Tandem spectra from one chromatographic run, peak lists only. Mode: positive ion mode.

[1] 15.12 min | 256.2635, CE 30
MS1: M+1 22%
strong (>30%): 256.263
medium (5-30%): 55.161 67.327 73.684 97.634 101.079 108.124 136.314 165.531 200.440

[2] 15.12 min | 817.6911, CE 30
strong (>30%): 184.073
medium (5-30%): 185.077 186.078
weak (<5%): 86.097 125.000 458.241

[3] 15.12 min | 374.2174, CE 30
strong (>30%): 61.978 88.112 106.977 162.045 174.905

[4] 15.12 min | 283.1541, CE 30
strong (>30%): 55.215 69.199 83.290 97.360 107.418 150.584

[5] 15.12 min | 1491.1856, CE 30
strong (>30%): 184.073
medium (5-30%): 361.274 778.593

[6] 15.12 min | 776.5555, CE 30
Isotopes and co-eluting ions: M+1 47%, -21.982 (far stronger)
strong (>30%): 184.073 733.513
medium (5-30%): 85.101 120.966 164.008 185.077 286.263 344.412 517.562 594.262 613.561 635.530 776.549

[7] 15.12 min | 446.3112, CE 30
strong (>30%): 60.250 87.642 88.112 129.217 134.172 153.248 180.047

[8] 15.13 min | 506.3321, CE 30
strong (>30%): 82.203 88.112 104.726 123.080

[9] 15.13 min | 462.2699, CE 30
strong (>30%): 51.790 75.217 90.705 102.128 155.199 180.224

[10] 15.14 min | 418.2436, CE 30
strong (>30%): 59.060 88.112 102.128

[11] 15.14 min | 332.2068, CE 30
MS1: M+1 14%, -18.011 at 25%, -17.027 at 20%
strong (>30%): 72.974 82.084 88.112 98.991

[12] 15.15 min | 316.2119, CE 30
strong (>30%): 60.484 64.360 83.107 90.395 101.016 316.209

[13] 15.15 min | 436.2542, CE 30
strong (>30%): 149.023 167.035
medium (5-30%): 70.895 71.085 177.165

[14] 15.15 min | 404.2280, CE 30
strong (>30%): 88.112 132.059 161.910 194.000 288.097

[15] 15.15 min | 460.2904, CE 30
strong (>30%): 59.060 88.112 119.085 159.066 363.918 383.315

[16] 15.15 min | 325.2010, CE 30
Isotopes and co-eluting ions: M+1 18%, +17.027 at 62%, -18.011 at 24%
strong (>30%): 140.159 164.139 242.174 261.303

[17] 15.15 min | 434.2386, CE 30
strong (>30%): 59.060 73.102 88.112 155.172 174.983 427.725

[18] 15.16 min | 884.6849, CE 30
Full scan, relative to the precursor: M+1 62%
strong (>30%): 184.073
medium (5-30%): 470.283 479.349 632.092 826.621

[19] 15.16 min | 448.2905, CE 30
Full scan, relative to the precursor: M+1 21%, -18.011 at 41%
strong (>30%): 59.060 88.112
medium (5-30%): 94.910 133.848 327.031 440.510

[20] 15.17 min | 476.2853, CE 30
strong (>30%): 59.060 63.061 88.112 102.127 213.206 245.115 259.893

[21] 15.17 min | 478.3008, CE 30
strong (>30%): 88.112
medium (5-30%): 59.060 61.164 65.566 102.227

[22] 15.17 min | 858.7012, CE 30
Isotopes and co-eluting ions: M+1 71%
strong (>30%): 184.073
medium (5-30%): 113.060 126.011 136.165 156.998 292.222 485.286

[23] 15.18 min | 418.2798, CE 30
strong (>30%): 59.061 67.556 79.519 88.112 191.496

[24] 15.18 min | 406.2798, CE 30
strong (>30%): 59.060 97.064 129.038 313.829

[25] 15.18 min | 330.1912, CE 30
strong (>30%): 51.689 88.112 94.984 137.435 139.407

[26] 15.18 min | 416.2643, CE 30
strong (>30%): 88.112 201.822 393.365
medium (5-30%): 65.012 341.401

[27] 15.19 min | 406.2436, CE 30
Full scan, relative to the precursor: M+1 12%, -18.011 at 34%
strong (>30%): 88.112 115.075 133.828 201.834 208.815 280.063 351.415

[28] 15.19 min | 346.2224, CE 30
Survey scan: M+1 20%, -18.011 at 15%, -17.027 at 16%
strong (>30%): 51.400 67.968 88.112

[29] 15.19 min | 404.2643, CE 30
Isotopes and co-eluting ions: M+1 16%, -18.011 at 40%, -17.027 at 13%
strong (>30%): 88.112 204.115
medium (5-30%): 59.006 225.215

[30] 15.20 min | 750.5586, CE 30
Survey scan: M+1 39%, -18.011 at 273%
strong (>30%): 88.112
medium (5-30%): 294.884 532.085 669.259 746.188
weak (<5%): 165.962 254.750 435.534

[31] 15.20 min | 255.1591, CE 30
strong (>30%): 67.888 84.440 111.044 130.275 144.810 182.440 202.335

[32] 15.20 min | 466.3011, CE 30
strong (>30%): 60.404 69.284 83.745 115.505

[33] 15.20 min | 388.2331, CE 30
strong (>30%): 88.112
medium (5-30%): 55.322 59.060 66.684 73.816 88.000 150.621 291.431 297.551

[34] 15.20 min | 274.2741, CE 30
strong (>30%): 113.060 239.129 274.274
medium (5-30%): 95.092 195.224

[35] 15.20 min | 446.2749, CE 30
strong (>30%): 52.827 57.330 59.060 87.159 88.112 102.128 105.463 108.503 148.508

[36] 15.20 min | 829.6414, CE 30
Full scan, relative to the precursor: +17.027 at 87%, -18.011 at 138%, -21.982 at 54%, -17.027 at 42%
strong (>30%): 184.073
medium (5-30%): 94.099 185.077 186.078 601.555

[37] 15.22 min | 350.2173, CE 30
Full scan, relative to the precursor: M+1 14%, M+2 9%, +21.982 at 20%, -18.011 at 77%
strong (>30%): 60.520 77.905 117.092 135.661 149.650 199.666

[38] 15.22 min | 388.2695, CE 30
strong (>30%): 88.112
medium (5-30%): 101.601 185.278 226.466

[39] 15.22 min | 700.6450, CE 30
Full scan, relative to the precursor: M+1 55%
strong (>30%): 81.530 81.599 129.988 155.404 159.996 162.075 172.337 205.442

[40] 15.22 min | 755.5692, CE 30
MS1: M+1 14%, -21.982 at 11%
strong (>30%): 250.253 251.256
medium (5-30%): 87.064 93.070 238.252 268.264 363.278 574.570 575.564 614.559

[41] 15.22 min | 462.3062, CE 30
strong (>30%): 59.060 88.112 122.068 200.205 334.217

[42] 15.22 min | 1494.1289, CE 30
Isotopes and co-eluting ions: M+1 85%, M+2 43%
strong (>30%): 184.073 601.556
medium (5-30%): 227.221 361.272 870.927 1111.728

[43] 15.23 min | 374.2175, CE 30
strong (>30%): 59.891 62.432 70.220 76.185 89.212 96.174 154.556

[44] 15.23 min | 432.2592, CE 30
strong (>30%): 88.112 202.094 279.012 306.831

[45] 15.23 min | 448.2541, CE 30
strong (>30%): 50.994 55.776 61.541 73.586 88.112 105.800 110.581

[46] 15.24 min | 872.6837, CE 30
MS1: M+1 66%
strong (>30%): 184.073
medium (5-30%): 814.627
weak (<5%): 617.550

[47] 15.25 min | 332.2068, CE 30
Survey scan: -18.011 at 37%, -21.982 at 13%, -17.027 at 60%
strong (>30%): 78.696 99.264 101.285 105.622 169.086

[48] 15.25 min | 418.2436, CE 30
strong (>30%): 70.373 84.626 116.233 135.921 159.113

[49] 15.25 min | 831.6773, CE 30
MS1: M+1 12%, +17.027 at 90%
strong (>30%): 184.073
medium (5-30%): 102.128 302.134 378.104 523.091 716.106

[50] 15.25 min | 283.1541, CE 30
strong (>30%): 103.972 193.452 255.827

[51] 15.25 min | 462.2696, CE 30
strong (>30%): 56.054 57.963 63.904 88.112 93.048 96.858 121.129 181.790 227.911 245.233 249.875 250.715 268.875 276.750 283.847 307.379 316.911 365.953

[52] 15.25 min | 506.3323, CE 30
strong (>30%): 57.529 97.862 143.800 146.591 177.418 344.265

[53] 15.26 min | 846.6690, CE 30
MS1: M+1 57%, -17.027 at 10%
strong (>30%): 184.073
medium (5-30%): 185.077 789.625
weak (<5%): 184.052 771.638

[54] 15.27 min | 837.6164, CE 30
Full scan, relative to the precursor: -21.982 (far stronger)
strong (>30%): 146.982 184.073 654.550
medium (5-30%): 207.138 251.052 274.726 631.567 632.570 647.772 653.545 778.549 837.614

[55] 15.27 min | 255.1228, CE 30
strong (>30%): 95.249 110.661 135.205 179.434

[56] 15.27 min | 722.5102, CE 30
strong (>30%): 149.000 269.257 307.908 580.530

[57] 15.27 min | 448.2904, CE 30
strong (>30%): 51.940 87.993 88.112 133.153 192.095 422.396

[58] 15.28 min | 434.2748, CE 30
strong (>30%): 53.231 53.584 102.962 163.701 202.431 373.787

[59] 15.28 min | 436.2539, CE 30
strong (>30%): 79.310 82.459 149.024 158.192

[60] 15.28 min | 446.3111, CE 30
strong (>30%): 60.267 83.263 100.155 117.989 138.342 176.519 242.569 252.477 437.936

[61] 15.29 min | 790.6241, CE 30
strong (>30%): 184.073
medium (5-30%): 185.076
weak (<5%): 86.096

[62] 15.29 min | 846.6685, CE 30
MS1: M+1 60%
strong (>30%): 184.073
medium (5-30%): 185.077 789.627

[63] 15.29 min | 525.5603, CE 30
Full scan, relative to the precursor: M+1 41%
strong (>30%): 89.059 133.086 194.805 198.087 340.827 345.210 483.854

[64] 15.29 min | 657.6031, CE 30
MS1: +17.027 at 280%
strong (>30%): 75.938 133.086 291.278 361.694 634.096

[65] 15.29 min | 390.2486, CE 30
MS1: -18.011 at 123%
strong (>30%): 149.023
medium (5-30%): 96.005 103.058 167.034

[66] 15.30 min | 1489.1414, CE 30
strong (>30%): 591.534 617.550
medium (5-30%): 184.074 590.560 592.545 618.552
weak (<5%): 308.294 589.554 617.449 617.680

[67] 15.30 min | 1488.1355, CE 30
strong (>30%): 589.557 617.550
medium (5-30%): 172.869 201.857 222.278 618.561 1180.105 1418.749 1467.740

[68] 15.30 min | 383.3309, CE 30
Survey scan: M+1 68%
strong (>30%): 383.330
medium (5-30%): 68.270 76.791 94.338 150.341 226.908 305.187

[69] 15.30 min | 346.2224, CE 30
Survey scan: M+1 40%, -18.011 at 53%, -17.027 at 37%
strong (>30%): 60.172 63.942 136.676 241.765

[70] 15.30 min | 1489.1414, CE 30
strong (>30%): 591.532 617.552 618.545
medium (5-30%): 159.191 184.074 308.298 311.951 589.557 590.558

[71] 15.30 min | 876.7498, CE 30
strong (>30%): 119.082 184.073 223.891 467.675

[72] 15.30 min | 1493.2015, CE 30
strong (>30%): 184.073
medium (5-30%): 592.540 617.561 618.550 619.556
weak (<5%): 372.456 608.087 617.948

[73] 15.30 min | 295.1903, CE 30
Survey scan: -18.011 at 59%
strong (>30%): 163.289 179.987 261.113

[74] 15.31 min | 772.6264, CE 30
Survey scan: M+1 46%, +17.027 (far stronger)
strong (>30%): 184.073 250.253
medium (5-30%): 185.077 238.253 251.256 575.558
weak (<5%): 86.096 239.256 268.263 563.560 574.555 577.575 590.520 593.568

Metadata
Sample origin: Caenorhabditis elegans
Acquired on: Thermo Orbitrap ID-X Tribrid
Study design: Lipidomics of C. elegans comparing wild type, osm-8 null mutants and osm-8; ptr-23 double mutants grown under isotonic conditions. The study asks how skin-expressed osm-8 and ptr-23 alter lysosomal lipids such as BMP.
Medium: NGM plates with OP50, 51 mM NaCl
Time: day 1 adult
Method: positive mode lipidomics, C18
Material: whole worms (day 1 adults)
Genotype: wild type
Title: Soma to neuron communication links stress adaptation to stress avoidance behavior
